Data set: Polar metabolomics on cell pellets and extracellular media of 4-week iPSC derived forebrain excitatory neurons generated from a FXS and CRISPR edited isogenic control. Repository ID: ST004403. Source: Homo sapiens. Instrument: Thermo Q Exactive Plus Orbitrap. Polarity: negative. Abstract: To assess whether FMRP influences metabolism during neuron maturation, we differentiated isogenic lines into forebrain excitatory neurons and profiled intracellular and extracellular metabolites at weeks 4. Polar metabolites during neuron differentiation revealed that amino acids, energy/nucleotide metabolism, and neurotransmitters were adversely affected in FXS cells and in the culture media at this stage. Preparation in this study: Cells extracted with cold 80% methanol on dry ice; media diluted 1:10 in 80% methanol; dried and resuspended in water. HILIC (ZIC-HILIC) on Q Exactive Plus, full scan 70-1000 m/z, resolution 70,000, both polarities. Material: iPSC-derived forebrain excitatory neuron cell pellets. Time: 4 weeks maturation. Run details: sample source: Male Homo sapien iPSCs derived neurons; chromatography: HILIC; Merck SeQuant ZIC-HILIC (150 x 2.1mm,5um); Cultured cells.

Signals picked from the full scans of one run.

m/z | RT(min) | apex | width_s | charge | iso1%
107.035 | 8.24 | 6.3e6 | 4 | - | -
109.040 | 8.24 | 5.1e6 | 6 | 1 | 5
83.024 | 8.24 | 4.8e6 | 6 | - | -
145.051 | 8.24 | 3.7e6 | 6 | - | -
132.056 | 8.24 | 2.9e6 | 7 | 1 | 8
148.051 | 8.24 | 1.9e6 | 4 | - | -
122.035 | 8.24 | 1.9e6 | 6 | - | -
136.050 | 8.24 | 1.9e6 | 6 | - | -
82.028 | 8.24 | 1.8e6 | 6 | - | -
134.035 | 8.24 | 1.7e6 | 6 | - | -
74.023 | 8.24 | 1.6e6 | 9 | - | -
163.062 | 8.24 | 1.5e6 | 6 | - | -
157.051 | 8.24 | 1.5e6 | 7 | - | -
105.045 | 8.24 | 1.5e6 | 6 | - | -
80.964 | 8.24 | 1.5e6 | 14 | - | -
120.056 | 8.24 | 1.4e6 | 6 | - | -
81.044 | 8.24 | 1.4e6 | 6 | - | -
130.040 | 8.24 | 1.3e6 | 4 | - | -
118.040 | 8.24 | 1.3e6 | 7 | - | -
107.024 | 8.24 | 1.3e6 | 6 | - | -
133.051 | 8.24 | 1.2e6 | 6 | - | -
121.051 | 8.24 | 1.2e6 | 7 | - | -
88.039 | 8.27 | 3.5e6 | 7 | - | -
78.958 | 8.27 | 1.4e6 | 7 | - | -
161.045 | 8.29 | 9.5e6 | 30 | 1 | 7
96.968 | 8.29 | 3.3e6 | 9 | - | -
118.050 | 8.29 | 1.6e6 | 10 | - | -
114.018 | 8.31 | 2.8e6 | 11 | - | -
74.023 | 8.34 | 6.0e6 | 6 | - | -
94.979 | 8.36 | 7.4e6 | 27 | - | -
174.032 | 8.36 | 1.6e6 | 10 | - | -
106.040 | 8.38 | 5.3e6 | 4 | - | -
107.035 | 8.38 | 2.7e6 | 7 | - | -
78.958 | 8.38 | 2.0e6 | 7 | - | -
89.023 | 8.38 | 1.8e6 | 7 | - | -
306.077 | 8.41 | 8.5e6 | 27 | 1 | 10
102.055 | 8.41 | 6.6e6 | 11 | - | -
88.039 | 8.41 | 5.9e6 | 8 | - | -
74.023 | 8.48 | 1.5e7 | 4 | - | -
96.968 | 8.48 | 6.6e6 | 11 | - | -
78.958 | 8.50 | 3.4e6 | 6 | - | -
115.002 | 8.50 | 2.3e6 | 16 | - | -
112.039 | 8.50 | 2.1e6 | 10 | - | -
142.050 | 8.50 | 1.3e6 | 14 | - | -
146.045 | 8.52 | 5.5e7 | 21 | 1 | 6
104.034 | 8.52 | 1.6e7 | 18 | 1 | 3
174.032 | 8.52 | 2.4e6 | 14 | - | -
74.023 | 8.55 | 1.5e7 | 10 | 1 | 3
106.040 | 8.55 | 1.2e7 | 6 | 1 | 7
107.035 | 8.55 | 6.4e6 | 4 | 1 | 4
109.040 | 8.55 | 3.7e6 | 6 | - | -
145.051 | 8.55 | 3.4e6 | 6 | 1 | 8
132.056 | 8.55 | 2.5e6 | 6 | - | -
91.029 | 8.55 | 1.9e6 | 6 | - | -
131.035 | 8.55 | 1.7e6 | 4 | - | -
92.024 | 8.55 | 1.5e6 | 6 | - | -
120.056 | 8.55 | 1.3e6 | 6 | - | -
136.051 | 8.55 | 1.2e6 | 6 | - | -
163.062 | 8.55 | 1.2e6 | 6 | - | -
128.034 | 8.57 | 1.9e7 | 45 | 1 | 6
88.039 | 8.57 | 8.3e6 | 6 | - | -
112.039 | 8.57 | 2.5e6 | 10 | 1 | 7
174.040 | 8.59 | 3.5e8 | 25 | 1 | 7
130.050 | 8.59 | 2.2e7 | 25 | 1 | 6
214.048 | 8.59 | 8.7e6 | 17 | 1 | 6
114.018 | 8.59 | 5.9e6 | 23 | - | -
156.029 | 8.59 | 3.6e6 | 23 | - | -
115.003 | 8.59 | 2.3e6 | 10 | 1 | 6
89.023 | 8.59 | 1.8e6 | 14 | - | -
122.984 | 8.59 | 1.3e6 | 13 | - | -
175.037 | 8.59 | 1.3e6 | 24 | - | -
78.958 | 8.62 | 5.5e6 | 8 | - | -
96.968 | 8.64 | 1.2e7 | 16 | - | -
182.058 | 8.64 | 1.1e7 | 17 | - | -
244.059 | 8.64 | 6.4e6 | 16 | 1 | 7
106.040 | 8.64 | 3.0e6 | 6 | - | -
174.033 | 8.64 | 2.2e6 | 10 | - | -
168.042 | 8.64 | 1.4e6 | 17 | - | -
130.086 | 8.69 | 4.1e6 | 130 | - | -
114.055 | 8.69 | 3.0e6 | 188 | - | -
174.049 | 8.69 | 1.7e6 | 11 | - | -
160.061 | 8.71 | 5.6e6 | 17 | 1 | 6
142.050 | 8.71 | 2.6e6 | 18 | 1 | 6
132.029 | 8.76 | 2.4e7 | 16 | 1 | 5
300.049 | 8.78 | 1.7e6 | 13 | 1 | 11
89.023 | 8.81 | 1.8e6 | 32 | - | -
194.012 | 8.83 | 2.5e6 | 10 | 1 | 6
154.061 | 8.88 | 1.4e6 | 26 | 1 | 7
147.029 | 8.97 | 4.3e6 | 17 | 1 | 6
117.018 | 8.97 | 2.7e6 | 17 | - | -
210.028 | 9.00 | 4.7e6 | 16 | 1 | 4
94.979 | 9.00 | 4.6e6 | 10 | - | -
78.958 | 9.00 | 3.5e6 | 13 | - | -
606.076 | 9.00 | 1.9e6 | 16 | 1 | 20
129.018 | 9.00 | 1.8e6 | 17 | 1 | 6
87.007 | 9.02 | 1.2e6 | 13 | 1 | 4
106.040 | 9.05 | 7.3e6 | 7 | 1 | 5
112.050 | 9.05 | 4.8e6 | 24 | - | -
107.035 | 9.05 | 3.2e6 | 10 | 1 | 5
109.040 | 9.05 | 2.3e6 | 10 | 1 | 5
83.024 | 9.05 | 2.0e6 | 7 | - | -
145.051 | 9.05 | 1.7e6 | 7 | - | -
191.019 | 9.10 | 2.1e6 | 17 | 1 | 7
96.968 | 9.22 | 4.9e7 | 4 | - | -
89.023 | 9.22 | 1.6e6 | 4 | 1 | 5
78.958 | 9.24 | 1.9e7 | 7 | - | -
106.040 | 9.24 | 9.1e6 | 6 | 1 | 6
107.035 | 9.24 | 4.8e6 | 4 | 1 | 4
132.056 | 9.24 | 2.5e6 | 6 | 1 | 7
145.051 | 9.24 | 2.0e6 | 6 | - | -
109.040 | 9.24 | 2.0e6 | 13 | - | -
131.035 | 9.24 | 1.7e6 | 4 | - | -
91.029 | 9.24 | 1.2e6 | 6 | - | -
140.011 | 9.26 | 6.5e6 | 16 | 1 | 2
96.968 | 9.31 | 1.1e8 | 6 | - | -
193.035 | 9.34 | 3.1e6 | 30 | - | -
158.924 | 9.34 | 2.8e6 | 7 | - | -
89.023 | 9.34 | 2.0e6 | 7 | - | -
98.973 | 9.34 | 1.3e6 | 9 | - | -
96.968 | 9.38 | 1.5e8 | 10 | 1 | 0
194.946 | 9.38 | 5.5e7 | 19 | 1 | 0
176.935 | 9.38 | 4.4e7 | 17 | 1 | 0
292.924 | 9.38 | 4.7e6 | 23 | - | -
334.880 | 9.38 | 1.4e6 | 30 | 1 | 6
78.958 | 9.41 | 5.7e7 | 6 | - | -
414.847 | 9.41 | 5.0e6 | 19 | 1 | 5
512.824 | 9.41 | 1.4e6 | 23 | 1 | 7
128.034 | 9.43 | 2.2e6 | 10 | - | -
106.040 | 9.45 | 3.9e6 | 7 | 1 | 8
78.958 | 9.48 | 4.6e7 | 9 | - | -
89.023 | 9.48 | 1.8e6 | 6 | - | -
179.055 | 9.53 | 3.6e7 | 14 | 1 | 7
133.013 | 9.53 | 2.3e7 | 16 | 1 | 5
115.003 | 9.53 | 2.7e6 | 13 | 1 | 4
161.045 | 9.53 | 2.3e6 | 16 | 1 | 7
89.023 | 9.57 | 1.9e6 | 7 | - | -
128.034 | 9.60 | 2.3e6 | 7 | - | -
78.958 | 9.62 | 2.3e7 | 10 | - | -
107.035 | 9.74 | 2.0e6 | 10 | - | -
109.040 | 9.74 | 1.5e6 | 13 | 1 | 5
89.023 | 9.77 | 1.7e6 | 4 | - | -
78.958 | 9.79 | 9.5e6 | 17 | - | -
135.029 | 9.79 | 3.7e6 | 19 | 1 | 6
505.989 | 9.81 | 5.7e6 | 20 | 1 | 12
565.049 | 9.82 | 1.7e6 | 14 | 1 | 16
106.040 | 10.01 | 9.1e6 | 16 | 1 | 5
107.035 | 10.01 | 4.3e6 | 16 | 1 | 4
109.040 | 10.01 | 3.1e6 | 16 | 1 | 6
83.024 | 10.01 | 2.5e6 | 16 | - | -
132.056 | 10.01 | 2.3e6 | 16 | 1 | 6
145.051 | 10.01 | 2.1e6 | 12 | - | -
91.029 | 10.01 | 1.7e6 | 16 | 1 | 6
148.051 | 10.01 | 1.3e6 | 16 | 1 | 8
122.035 | 10.01 | 1.2e6 | 12 | - | -
92.024 | 10.01 | 1.2e6 | 9 | - | -
131.035 | 10.01 | 1.2e6 | 12 | - | -
136.051 | 10.01 | 1.2e6 | 6 | - | -
303.084 | 10.17 | 3.8e7 | 16 | 1 | 12
401.061 | 10.17 | 7.7e6 | 25 | 1 | 14
128.034 | 10.17 | 1.9e6 | 67 | - | -
285.073 | 10.18 | 1.2e7 | 16 | 1 | 11
401.051 | 10.30 | 1.5e6 | 9 | 1 | 13
96.968 | 10.34 | 7.2e6 | 9 | - | -
205.035 | 10.46 | 2.0e6 | 17 | 1 | 8
254.991 | 10.51 | 1.9e6 | 16 | 1 | 7
96.968 | 10.59 | 5.1e6 | 9 | - | -
305.069 | 10.69 | 2.6e6 | 13 | 2 | 24
611.146 | 10.71 | 1.1e7 | 13 | 1 | 26
96.959 | 10.78 | 4.8e6 | 22 | - | -
89.023 | 10.80 | 1.7e6 | 64 | - | -
128.034 | 10.88 | 1.3e6 | 57 | - | -
191.019 | 10.93 | 2.6e7 | 35 | 1 | 7
173.008 | 10.93 | 1.4e6 | 19 | 1 | 6
111.008 | 10.95 | 2.7e6 | 28 | - | -
78.958 | 10.97 | 1.6e6 | 7 | - | -
78.958 | 11.05 | 1.5e6 | 22 | - | -
94.979 | 11.43 | 3.5e6 | 22 | - | -
94.979 | 11.51 | 3.7e6 | 4 | - | -
96.968 | 11.51 | 2.7e6 | 35 | - | -
130.086 | 11.65 | 2.1e6 | 159 | - | -
106.040 | 11.73 | 1.8e6 | 6 | - | -
94.979 | 11.80 | 3.8e6 | 12 | - | -
94.979 | 11.92 | 3.8e6 | 9 | - | -
106.040 | 12.21 | 3.4e6 | 30 | - | -
89.023 | 12.35 | 1.7e6 | 139 | - | -
320.063 | 12.45 | 3.4e7 | 13 | 1 | 12
94.979 | 12.45 | 3.8e6 | 14 | - | -
240.051 | 12.45 | 3.5e6 | 13 | 1 | 11
110.024 | 12.45 | 1.6e6 | 19 | - | -
302.052 | 12.45 | 1.5e7 | 13 | 1 | 12
107.035 | 12.52 | 1.7e7 | 16 | - | -
109.040 | 12.52 | 1.1e7 | 16 | - | -
132.056 | 12.52 | 9.0e6 | 14 | 1 | 8
121.051 | 12.52 | 3.3e6 | 16 | - | -
150.066 | 12.52 | 2.5e6 | 16 | 1 | 7
147.067 | 12.52 | 2.1e6 | 16 | - | -
123.055 | 12.52 | 2.0e6 | 16 | - | -
189.078 | 12.52 | 1.9e6 | 14 | - | -
173.046 | 12.52 | 1.7e6 | 14 | - | -
164.046 | 12.52 | 1.3e6 | 16 | - | -
107.024 | 12.55 | 2.6e6 | 14 | - | -
121.040 | 12.55 | 2.4e6 | 16 | - | -
149.046 | 12.55 | 1.7e6 | 14 | - | -
106.040 | 12.57 | 3.4e7 | 13 | 1 | 6
145.051 | 12.57 | 8.2e6 | 16 | - | -
131.035 | 12.57 | 5.8e6 | 14 | 1 | 6
134.035 | 12.57 | 4.1e6 | 14 | 1 | 6
163.062 | 12.57 | 3.5e6 | 16 | 1 | 7
90.008 | 12.57 | 2.8e6 | 14 | - | -
175.062 | 12.57 | 2.6e6 | 14 | 1 | 8
93.008 | 12.57 | 2.3e6 | 14 | - | -
160.051 | 12.57 | 1.8e6 | 16 | - | -
145.097 | 12.57 | 1.7e6 | 27 | - | -
172.062 | 12.57 | 1.6e6 | 16 | - | -
99.019 | 12.57 | 1.5e6 | 16 | - | -
94.003 | 12.57 | 1.2e6 | 10 | - | -
83.024 | 12.59 | 7.9e6 | 13 | 1 | 3
122.035 | 12.59 | 5.0e6 | 14 | - | -
148.051 | 12.59 | 5.0e6 | 14 | - | -
136.051 | 12.59 | 3.8e6 | 14 | 1 | 7
92.024 | 12.59 | 3.6e6 | 14 | 1 | 4
82.028 | 12.59 | 3.2e6 | 16 | - | -
124.050 | 12.59 | 2.3e6 | 16 | - | -
108.019 | 12.59 | 2.0e6 | 16 | - | -
110.035 | 12.59 | 1.8e6 | 16 | - | -
81.044 | 12.59 | 1.8e6 | 16 | - | -
95.024 | 12.59 | 1.8e6 | 16 | - | -
82.040 | 12.59 | 1.7e6 | 16 | - | -
125.035 | 12.59 | 1.6e6 | 16 | - | -
137.035 | 12.59 | 1.6e6 | 14 | - | -
86.023 | 12.59 | 1.2e6 | 16 | - | -
150.030 | 12.59 | 1.2e6 | 14 | - | -
91.029 | 12.62 | 5.2e6 | 16 | - | -
118.040 | 12.64 | 3.6e6 | 16 | - | -
157.051 | 12.64 | 3.4e6 | 14 | 1 | 10
120.056 | 12.64 | 3.3e6 | 16 | 1 | 5
130.040 | 12.64 | 3.2e6 | 16 | - | -
171.067 | 12.64 | 3.0e6 | 14 | - | -
105.045 | 12.64 | 2.8e6 | 16 | - | -
133.051 | 12.64 | 2.8e6 | 16 | 1 | 7
159.067 | 12.64 | 2.8e6 | 14 | 1 | 10
186.078 | 12.64 | 2.1e6 | 14 | - | -
162.066 | 12.64 | 1.9e6 | 16 | - | -
187.062 | 12.64 | 1.7e6 | 14 | 1 | 11
177.077 | 12.64 | 1.6e6 | 14 | - | -
119.024 | 12.64 | 1.5e6 | 14 | - | -
202.073 | 12.64 | 1.5e6 | 16 | - | -
161.046 | 12.64 | 1.5e6 | 16 | - | -
146.035 | 12.64 | 1.5e6 | 16 | - | -
198.078 | 12.64 | 1.4e6 | 14 | - | -
144.056 | 12.64 | 1.4e6 | 16 | - | -
133.040 | 12.64 | 1.3e6 | 14 | - | -
116.024 | 12.64 | 1.2e6 | 16 | - | -
106.040 | 12.79 | 3.1e7 | 6 | - | -
136.051 | 12.79 | 4.0e6 | 9 | 1 | 6
92.024 | 12.79 | 3.8e6 | 7 | - | -
93.008 | 12.79 | 2.4e6 | 6 | - | -
94.003 | 12.79 | 1.4e6 | 6 | - | -
76.987 | 12.79 | 1.2e6 | 6 | - | -
94.979 | 12.88 | 5.0e6 | 30 | - | -
108.019 | 12.93 | 1.7e6 | 6 | - | -
172.957 | 12.98 | 1.7e6 | 184 | - | -
173.104 | 13.00 | 4.5e6 | 22 | 1 | 7
107.035 | 13.10 | 2.0e7 | 13 | 1 | 5
109.040 | 13.10 | 1.2e7 | 14 | - | -
145.051 | 13.10 | 1.0e7 | 13 | - | -
132.056 | 13.10 | 1.0e7 | 14 | 1 | 8
131.035 | 13.10 | 8.3e6 | 13 | 1 | 6
122.035 | 13.10 | 6.4e6 | 13 | 1 | 5
148.051 | 13.10 | 6.3e6 | 13 | 1 | 8
91.029 | 13.10 | 6.2e6 | 13 | 1 | 8
134.035 | 13.10 | 5.2e6 | 14 | 1 | 7
136.051 | 13.10 | 4.8e6 | 13 | 1 | 7
163.062 | 13.10 | 4.7e6 | 14 | 1 | 8
118.040 | 13.10 | 4.7e6 | 13 | 1 | 7
92.024 | 13.10 | 4.6e6 | 13 | - | -
157.051 | 13.10 | 4.5e6 | 14 | 1 | 8
120.056 | 13.10 | 4.4e6 | 14 | 1 | 7
130.040 | 13.10 | 4.2e6 | 13 | - | -
121.051 | 13.10 | 4.0e6 | 14 | 1 | 5
171.067 | 13.10 | 4.0e6 | 14 | - | -
90.008 | 13.10 | 3.9e6 | 13 | - | -
105.045 | 13.10 | 3.8e6 | 14 | - | -
159.067 | 13.10 | 3.6e6 | 14 | 1 | 7
107.024 | 13.10 | 3.4e6 | 13 | - | -
133.051 | 13.10 | 3.4e6 | 14 | - | -
175.062 | 13.10 | 3.2e6 | 14 | 1 | 11
150.066 | 13.10 | 3.0e6 | 14 | 1 | 8
121.040 | 13.10 | 3.0e6 | 14 | - | -
93.008 | 13.10 | 3.0e6 | 13 | - | -
147.067 | 13.10 | 2.8e6 | 14 | 1 | 6
108.019 | 13.10 | 2.7e6 | 13 | - | -
124.051 | 13.10 | 2.7e6 | 14 | - | -
162.066 | 13.10 | 2.5e6 | 14 | 1 | 8
107.043 | 13.10 | 2.5e6 | 11 | 1 | 16
189.078 | 13.10 | 2.5e6 | 14 | - | -
123.055 | 13.10 | 2.4e6 | 14 | - | -
187.062 | 13.10 | 2.3e6 | 14 | 1 | 6
186.078 | 13.10 | 2.3e6 | 14 | 1 | 11
149.046 | 13.10 | 2.3e6 | 11 | 1 | 6
160.051 | 13.10 | 2.1e6 | 14 | - | -
119.024 | 13.10 | 2.1e6 | 14 | - | -
202.073 | 13.10 | 2.0e6 | 14 | - | -
137.035 | 13.10 | 2.0e6 | 14 | - | -
173.046 | 13.10 | 2.0e6 | 14 | - | -
172.062 | 13.10 | 2.0e6 | 14 | - | -
144.056 | 13.10 | 1.9e6 | 14 | - | -
146.035 | 13.10 | 1.9e6 | 14 | - | -
161.046 | 13.10 | 1.9e6 | 14 | - | -
198.078 | 13.10 | 1.8e6 | 13 | - | -
116.024 | 13.10 | 1.8e6 | 13 | - | -
177.077 | 13.10 | 1.7e6 | 14 | - | -
164.046 | 13.10 | 1.6e6 | 13 | - | -
94.003 | 13.10 | 1.5e6 | 6 | - | -
111.019 | 13.10 | 1.5e6 | 13 | - | -
201.078 | 13.10 | 1.4e6 | 14 | - | -
158.046 | 13.10 | 1.4e6 | 13 | - | -
123.019 | 13.10 | 1.4e6 | 13 | - | -
190.073 | 13.10 | 1.4e6 | 14 | - | -
117.020 | 13.10 | 1.3e6 | 13 | - | -
146.071 | 13.10 | 1.3e6 | 14 | - | -
173.083 | 13.10 | 1.3e6 | 14 | - | -
150.030 | 13.10 | 1.3e6 | 14 | - | -
97.039 | 13.10 | 1.3e6 | 14 | - | -
216.089 | 13.10 | 1.3e6 | 14 | - | -
166.061 | 13.10 | 1.3e6 | 14 | - | -
138.066 | 13.10 | 1.2e6 | 14 | - | -
184.062 | 13.10 | 1.2e6 | 14 | - | -
120.019 | 13.10 | 1.2e6 | 13 | - | -
191.057 | 13.10 | 1.2e6 | 13 | - | -
135.055 | 13.10 | 1.2e6 | 13 | - | -
214.073 | 13.17 | 1.3e6 | 14 | - | -
106.040 | 13.19 | 4.3e7 | 11 | - | -
83.024 | 13.19 | 9.2e6 | 6 | 1 | 3
82.028 | 13.19 | 3.6e6 | 7 | - | -
95.024 | 13.19 | 2.2e6 | 14 | - | -
81.044 | 13.19 | 2.2e6 | 19 | - | -
110.035 | 13.19 | 2.1e6 | 14 | - | -
98.023 | 13.19 | 2.0e6 | 20 | - | -
82.040 | 13.19 | 1.8e6 | 7 | - | -
125.035 | 13.19 | 1.7e6 | 14 | - | -
99.019 | 13.19 | 1.5e6 | 14 | - | -
152.046 | 13.19 | 1.3e6 | 13 | - | -
86.023 | 13.19 | 1.3e6 | 14 | - | -
91.029 | 13.29 | 2.6e6 | 7 | - | -
94.979 | 13.51 | 4.1e6 | 9 | - | -
94.979 | 13.82 | 4.3e6 | 17 | - | -
107.035 | 14.21 | 7.2e6 | 13 | 1 | 5
109.040 | 14.21 | 6.1e6 | 12 | 1 | 5
83.024 | 14.21 | 5.4e6 | 12 | 1 | 3
145.051 | 14.21 | 3.9e6 | 12 | 1 | 7
132.056 | 14.21 | 3.4e6 | 13 | 1 | 7
91.029 | 14.21 | 2.8e6 | 13 | 1 | 4
122.035 | 14.21 | 2.7e6 | 12 | 1 | 6
148.051 | 14.21 | 2.6e6 | 12 | 1 | 7
131.035 | 14.21 | 2.5e6 | 12 | 1 | 5
136.051 | 14.21 | 2.5e6 | 10 | 1 | 6
92.024 | 14.21 | 2.3e6 | 10 | - | -
134.035 | 14.21 | 2.1e6 | 12 | 1 | 6
82.028 | 14.21 | 2.0e6 | 12 | - | -
163.062 | 14.21 | 1.8e6 | 12 | 1 | 8
108.019 | 14.21 | 1.5e6 | 6 | - | -
107.024 | 14.21 | 1.5e6 | 12 | - | -
121.051 | 14.21 | 1.5e6 | 13 | - | -
157.051 | 14.21 | 1.5e6 | 12 | - | -
120.056 | 14.21 | 1.5e6 | 13 | - | -
124.051 | 14.21 | 1.4e6 | 10 | - | -
159.067 | 14.21 | 1.4e6 | 12 | 1 | 6
175.062 | 14.21 | 1.3e6 | 12 | - | -
95.024 | 14.21 | 1.3e6 | 6 | - | -
118.040 | 14.21 | 1.3e6 | 16 | - | -
150.066 | 14.21 | 1.3e6 | 12 | - | -
81.044 | 14.21 | 1.3e6 | 13 | - | -
133.051 | 14.21 | 1.3e6 | 13 | - | -
130.040 | 14.21 | 1.3e6 | 13 | 1 | 7
105.045 | 14.21 | 1.3e6 | 13 | 1 | 10
171.067 | 14.21 | 1.2e6 | 13 | 1 | 9
93.008 | 14.21 | 1.2e6 | 7 | - | -
94.979 | 14.26 | 4.4e6 | 16 | - | -
94.979 | 14.48 | 4.5e6 | 10 | - | -
94.979 | 15.28 | 4.5e6 | 17 | - | -
145.051 | 15.49 | 1.3e6 | 20 | - | -
94.979 | 15.62 | 4.3e6 | 16 | - | -
89.023 | 15.76 | 1.8e6 | 189 | - | -
94.979 | 15.96 | 4.2e6 | 7 | - | -
116.927 | 16.20 | 4.1e6 | 38 | - | -
194.905 | 16.20 | 3.2e6 | 33 | - | -
83.024 | 16.37 | 4.1e6 | 9 | - | -
145.051 | 16.37 | 2.9e6 | 9 | - | -
122.035 | 16.37 | 2.7e6 | 6 | 1 | 4
136.051 | 16.37 | 1.9e6 | 7 | 1 | 6
107.024 | 16.37 | 1.5e6 | 6 | 1 | 5
